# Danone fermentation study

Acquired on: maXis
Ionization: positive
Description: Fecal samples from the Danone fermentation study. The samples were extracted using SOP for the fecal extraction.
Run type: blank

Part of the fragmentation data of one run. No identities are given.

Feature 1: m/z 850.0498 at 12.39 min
173.9936 / 34, 245.9359 / 39, 299.9259 / 43, 319.9341 / 39, 339.9411 / 22, 411.9456 / 24, 563.9711 / 38, 655.9661 / 36, 675.9809 / 127, 676.9802 / 24, 807.7906 / 21, 807.9994 / 999, 809.0049 / 175, 810.0086 / 33, 811.0050 / 21, 850.0513 / 411

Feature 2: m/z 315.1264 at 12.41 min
105.0348 / 102, 149.0594 / 999, 150.0638 / 117

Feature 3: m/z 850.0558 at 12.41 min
236.9595 / 23, 337.9413 / 24, 411.9402 / 21, 429.9543 / 20, 451.9549 / 31, 543.9445 / 23, 544.9646 / 27, 627.9703 / 21, 655.9781 / 37, 675.9837 / 130, 807.9990 / 999, 808.9998 / 177, 850.0466 / 222

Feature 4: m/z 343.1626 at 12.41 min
105.0330 / 391, 105.1138 / 27, 127.1128 / 27, 135.0461 / 29, 137.1203 / 27, 139.0043 / 26, 149.0592 / 67, 163.0753 / 999, 163.1168 / 36, 164.0780 / 121, 185.1297 / 27, 211.1479 / 29, 220.9219 / 27, 228.0551 / 53, 265.2518 / 35, 267.2585 / 33, 268.9391 / 44, 281.2881 / 32, 292.9120 / 27, 294.8831 / 26, 303.0553 / 48, 311.0446 / 32, 318.8963 / 30, 327.0190 / 29, 340.1204 / 57, 341.0566 / 71

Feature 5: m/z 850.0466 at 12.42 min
236.9546 / 20, 243.9375 / 21, 245.9346 / 53, 246.9181 / 33, 319.9282 / 22, 359.9419 / 38, 370.9768 / 28, 388.9914 / 22, 431.9527 / 23, 471.9576 / 46, 543.9570 / 48, 563.9636 / 32, 675.9905 / 128, 807.7613 / 22, 807.8596 / 35, 808.0004 / 999, 809.0023 / 178, 810.0168 / 30, 850.0459 / 305

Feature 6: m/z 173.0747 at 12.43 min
81.0341 / 293, 84.9608 / 999, 86.9706 / 253, 90.9025 / 413, 109.0816 / 399, 116.0268 / 253, 143.0297 / 439, 145.0321 / 266, 150.0118 / 906, 151.0015 / 333, 157.0815 / 386, 167.9456 / 320, 169.0024 / 253

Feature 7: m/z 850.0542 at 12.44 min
182.9692 / 23, 245.9383 / 38, 299.9286 / 34, 339.9378 / 23, 431.9446 / 29, 451.9522 / 30, 543.9530 / 42, 583.9672 / 33, 655.9691 / 30, 675.9771 / 96, 676.9940 / 26, 693.9970 / 28, 695.9949 / 32, 807.8726 / 21, 808.0013 / 999, 809.0020 / 166, 810.0123 / 47, 850.0504 / 225

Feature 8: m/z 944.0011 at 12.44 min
335.0046 / 49, 337.1011 / 74, 371.0737 / 108, 461.9241 / 77, 485.8067 / 74, 513.8044 / 62, 568.7561 / 56, 597.6810 / 62, 620.8082 / 53, 658.2845 / 65, 658.3400 / 49, 658.8896 / 87, 719.6138 / 49, 722.7256 / 65, 734.8693 / 74, 735.7061 / 71, 761.7322 / 93, 769.9218 / 90, 777.2030 / 74, 795.0658 / 102, 807.9624 / 68, 817.5860 / 56, 823.5781 / 84, 828.1473 / 62, 844.5694 / 65, 943.9916 / 999

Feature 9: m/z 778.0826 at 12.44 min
175.9777 / 84, 200.9566 / 84, 206.0135 / 84, 243.9409 / 81, 247.9271 / 66, 248.9272 / 91, 297.9297 / 69, 315.9427 / 75, 398.9954 / 75, 401.9618 / 62, 408.2868 / 66, 461.0285 / 78, 470.9398 / 66, 555.7398 / 75, 556.7535 / 84, 561.9945 / 62, 592.8695 / 62, 603.6195 / 69, 614.9456 / 81, 630.8553 / 69, 642.3647 / 106, 679.2498 / 72, 693.9337 / 72, 693.9933 / 999, 695.0150 / 153, 699.6047 / 81, 736.0304 / 219, 778.0871 / 147

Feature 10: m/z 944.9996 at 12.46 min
101.0719 / 520, 337.2907 / 246, 348.9851 / 274, 364.9094 / 260, 432.8028 / 260, 445.0137 / 397, 484.4217 / 493, 484.7904 / 301, 506.8148 / 287, 542.7319 / 246, 550.7041 / 356, 578.2963 / 301, 591.5100 / 411, 593.8055 / 274, 620.9288 / 342, 674.7039 / 287, 677.9410 / 246, 685.8967 / 356, 708.6612 / 301, 728.5546 / 260, 740.8525 / 260, 748.7810 / 369, 760.8504 / 328, 773.8438 / 287, 790.0071 / 301, 869.6262 / 369, 940.9412 / 506, 945.0079 / 999

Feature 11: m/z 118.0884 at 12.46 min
75.9446 / 61, 101.0653 / 75, 118.0862 / 999

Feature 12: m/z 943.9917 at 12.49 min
124.0342 / 74, 337.0922 / 59, 389.7371 / 59, 396.7202 / 77, 424.9040 / 69, 436.7728 / 57, 446.2203 / 59, 452.0022 / 84, 484.4889 / 57, 530.7513 / 62, 543.7964 / 55, 562.7857 / 52, 586.7672 / 59, 617.7390 / 55, 639.7472 / 59, 644.7588 / 57, 646.8353 / 57, 722.4981 / 62, 732.0204 / 57, 737.8040 / 72, 816.8447 / 62, 817.1575 / 59, 851.2598 / 57, 886.0934 / 67, 911.5006 / 69, 941.0294 / 55, 941.4460 / 102, 943.9944 / 999

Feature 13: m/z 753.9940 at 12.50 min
243.9434 / 58, 245.9349 / 223, 259.9024 / 61, 261.9104 / 82, 262.8932 / 114, 267.0052 / 58, 319.9279 / 64, 342.8951 / 122, 353.8958 / 66, 371.9490 / 61, 401.8614 / 77, 427.9160 / 64, 447.9239 / 77, 523.9395 / 69, 524.7166 / 61, 541.9241 / 66, 571.3495 / 66, 581.0917 / 66, 582.9666 / 64, 587.1670 / 93, 651.6783 / 64, 693.7964 / 109, 711.9567 / 999, 712.9860 / 95, 713.9541 / 201, 714.9542 / 90, 723.6702 / 69, 754.0021 / 183

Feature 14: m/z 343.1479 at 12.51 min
105.0329 / 328, 106.0378 / 23, 115.0715 / 39, 123.0457 / 25, 142.1030 / 33, 149.0620 / 27, 157.0106 / 24, 163.0751 / 999, 164.0792 / 236, 197.0173 / 23, 248.9185 / 30, 252.9508 / 22, 265.0411 / 21, 267.0199 / 39, 273.1845 / 36, 287.0262 / 33, 292.8400 / 28, 301.1195 / 29, 328.0801 / 29, 331.1621 / 22, 331.2242 / 30, 341.0584 / 22

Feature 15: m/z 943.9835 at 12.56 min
173.0769 / 43, 233.0803 / 43, 338.1055 / 43, 349.0080 / 41, 357.9275 / 45, 492.9430 / 69, 545.3557 / 74, 584.7345 / 50, 593.3168 / 57, 600.6836 / 50, 654.6049 / 55, 657.9754 / 48, 678.3248 / 64, 739.6368 / 60, 742.2188 / 60, 744.2890 / 48, 747.6310 / 45, 772.5918 / 52, 784.5679 / 48, 794.6942 / 52, 855.5121 / 45, 875.8638 / 48, 881.1256 / 57, 902.0181 / 43, 922.0374 / 52, 940.9718 / 117, 941.6477 / 79, 943.9960 / 999

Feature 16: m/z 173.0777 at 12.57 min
84.9546 / 76, 105.0331 / 79, 110.9781 / 71, 130.0604 / 98, 131.9386 / 79, 132.0007 / 133, 149.9443 / 81, 149.9666 / 60, 150.0138 / 111, 154.9304 / 87, 167.9321 / 60, 173.0773 / 999

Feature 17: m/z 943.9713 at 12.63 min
275.0268 / 536, 348.7664 / 609, 406.9844 / 487, 421.7687 / 633, 425.7586 / 390, 451.1079 / 999, 505.9245 / 536, 510.7951 / 390, 552.8251 / 390, 584.9766 / 463, 586.8774 / 512, 627.8116 / 438, 634.2085 / 536, 637.4180 / 633, 654.5748 / 585, 675.0357 / 463, 709.5319 / 463, 711.8096 / 463, 715.3791 / 585, 732.7922 / 463, 765.6979 / 658, 775.8383 / 682, 800.3557 / 658, 823.9738 / 487

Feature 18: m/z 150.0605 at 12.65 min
87.0452 / 267, 89.0614 / 406, 95.9399 / 118, 105.0322 / 999, 107.0382 / 150, 126.0218 / 107, 132.0053 / 128, 136.9945 / 134, 146.0284 / 102, 150.0629 / 577

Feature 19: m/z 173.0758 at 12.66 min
84.9604 / 117, 103.9493 / 55, 110.1044 / 51, 112.9902 / 71, 118.9703 / 62, 129.9961 / 47, 130.0595 / 47, 131.9520 / 49, 148.0471 / 66, 149.0318 / 55, 150.0143 / 421, 150.0592 / 51, 156.0309 / 42, 157.0830 / 73, 162.1381 / 106, 173.0784 / 999

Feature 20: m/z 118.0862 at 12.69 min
95.9989 / 109, 118.0859 / 999

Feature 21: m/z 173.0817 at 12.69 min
103.0769 / 67, 105.0333 / 51, 109.1049 / 99, 119.9499 / 73, 120.9812 / 54, 122.0183 / 54, 130.0604 / 267, 133.9780 / 102, 136.9307 / 86, 145.1044 / 76, 150.0120 / 274, 153.9503 / 67, 154.9398 / 80, 162.0083 / 73, 173.0788 / 999

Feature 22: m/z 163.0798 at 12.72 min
105.0326 / 999, 106.0357 / 85, 112.9753 / 71, 116.9937 / 65, 117.9780 / 109, 119.9742 / 71, 152.9719 / 54

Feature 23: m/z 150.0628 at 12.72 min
84.9584 / 77, 89.0589 / 161, 95.0872 / 153, 104.0097 / 81, 105.0350 / 914, 106.0247 / 93, 147.0487 / 119, 150.0609 / 999

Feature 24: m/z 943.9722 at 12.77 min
181.0768 / 50, 302.9980 / 153, 320.3080 / 89, 337.0999 / 155, 414.9173 / 61, 493.9492 / 61, 541.4789 / 61, 541.7330 / 50, 564.9403 / 53, 580.7013 / 53, 608.3277 / 55, 608.6630 / 55, 611.9214 / 69, 659.6337 / 92, 665.6977 / 50, 676.6700 / 64, 697.6699 / 50, 715.8228 / 61, 719.5471 / 53, 751.9144 / 58, 774.8825 / 69, 778.7919 / 50, 793.7941 / 55, 812.4132 / 55, 820.5041 / 64, 823.8267 / 61, 843.8696 / 61, 943.9854 / 999

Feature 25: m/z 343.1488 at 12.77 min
96.9831 / 49, 105.0324 / 167, 119.0827 / 30, 125.0935 / 37, 135.0424 / 22, 141.1298 / 26, 152.9354 / 41, 155.0842 / 27, 163.0750 / 999, 164.0787 / 161, 176.9799 / 20, 177.1648 / 24, 183.0520 / 30, 191.1818 / 26, 231.0033 / 22, 237.0195 / 27, 256.9354 / 27, 300.0373 / 22, 313.1293 / 20, 318.8654 / 21

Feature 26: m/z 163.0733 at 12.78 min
81.0708 / 60, 103.0778 / 88, 105.0159 / 80, 105.0342 / 291, 106.0357 / 173, 116.9706 / 77, 119.0431 / 99, 124.9985 / 77, 131.9727 / 52, 134.0042 / 52, 136.0821 / 102, 139.0231 / 91, 140.0365 / 66, 145.9222 / 49, 159.9880 / 55, 163.0743 / 999

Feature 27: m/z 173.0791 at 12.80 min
122.0199 / 82, 131.0822 / 70, 131.9982 / 47, 144.1016 / 102, 149.9506 / 76, 150.0127 / 198, 173.0759 / 999

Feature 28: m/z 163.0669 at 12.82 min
84.9609 / 337, 105.0334 / 999, 106.0386 / 208, 122.0022 / 363, 133.9383 / 363, 139.9773 / 247, 145.9529 / 221

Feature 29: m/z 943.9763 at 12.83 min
337.1123 / 777, 397.4652 / 666, 416.8363 / 693, 442.7910 / 527, 456.8988 / 832, 458.8833 / 583, 505.2066 / 666, 591.9050 / 527, 622.7139 / 749, 637.8442 / 555, 706.2518 / 693, 714.0567 / 666, 768.8364 / 555, 774.8029 / 527, 810.6359 / 444, 826.9503 / 555, 842.8786 / 999, 851.7377 / 555, 853.8350 / 666, 868.9526 / 999, 889.5407 / 527, 907.0532 / 500, 925.8610 / 638, 941.4499 / 500

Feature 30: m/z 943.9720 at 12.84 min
100.0343 / 410, 330.9432 / 461, 336.2073 / 871, 392.9457 / 666, 402.9877 / 820, 451.4878 / 666, 481.7174 / 512, 491.7583 / 461, 548.9154 / 435, 554.9512 / 435, 571.7076 / 973, 579.0048 / 564, 580.7219 / 589, 583.8421 / 999, 595.8569 / 512, 597.0729 / 461, 644.7994 / 487, 719.9211 / 461, 744.2608 / 435, 748.9177 / 718, 774.2738 / 461, 784.6797 / 538, 788.8454 / 564, 804.9533 / 589, 826.3195 / 487, 836.5251 / 435, 868.4586 / 410, 900.7581 / 512

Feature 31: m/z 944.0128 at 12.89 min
147.1102 / 80, 149.0561 / 74, 393.0781 / 80, 411.9601 / 53, 423.4816 / 71, 427.4348 / 82, 460.0857 / 62, 517.9850 / 71, 532.3481 / 159, 547.9463 / 80, 588.8894 / 59, 612.4088 / 68, 619.8337 / 71, 635.9867 / 77, 674.4195 / 71, 692.6655 / 53, 706.1690 / 68, 708.6540 / 68, 746.8528 / 53, 748.7192 / 71, 782.5848 / 85, 785.7227 / 53, 870.5647 / 59, 875.5610 / 80, 901.7244 / 59, 903.0776 / 94, 922.6860 / 65, 944.0148 / 999

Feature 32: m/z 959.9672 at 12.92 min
247.9388 / 148, 290.9542 / 99, 324.9337 / 99, 337.0965 / 69, 339.1190 / 95, 361.9539 / 72, 364.9496 / 95, 382.7501 / 105, 399.4323 / 95, 485.9855 / 72, 492.3704 / 82, 512.8189 / 72, 515.9990 / 79, 529.9504 / 89, 585.3571 / 89, 623.6974 / 227, 660.3978 / 79, 678.9501 / 72, 684.9355 / 72, 738.8441 / 82, 747.9097 / 118, 811.6160 / 72, 825.9940 / 200, 878.2015 / 92, 940.9739 / 76, 957.9017 / 99, 957.9871 / 999, 959.9556 / 207

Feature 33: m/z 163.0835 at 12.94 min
83.0573 / 346, 85.0262 / 181, 89.0580 / 228, 90.9665 / 165, 105.0336 / 999, 118.0266 / 236, 118.0669 / 149, 119.9747 / 157, 135.0430 / 236, 136.0753 / 252, 140.0412 / 307, 154.9292 / 157, 160.0284 / 142

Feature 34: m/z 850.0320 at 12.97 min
175.9899 / 23, 210.9657 / 24, 245.9360 / 63, 247.9344 / 34, 248.9148 / 51, 317.9420 / 28, 543.9603 / 27, 563.9810 / 25, 583.9728 / 23, 655.9747 / 34, 675.9855 / 51, 693.9949 / 31, 807.8809 / 32, 808.0025 / 999, 809.0004 / 197, 810.0034 / 27

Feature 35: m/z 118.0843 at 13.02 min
76.9340 / 120, 77.0371 / 84, 94.9449 / 110, 96.8908 / 101, 118.0850 / 999
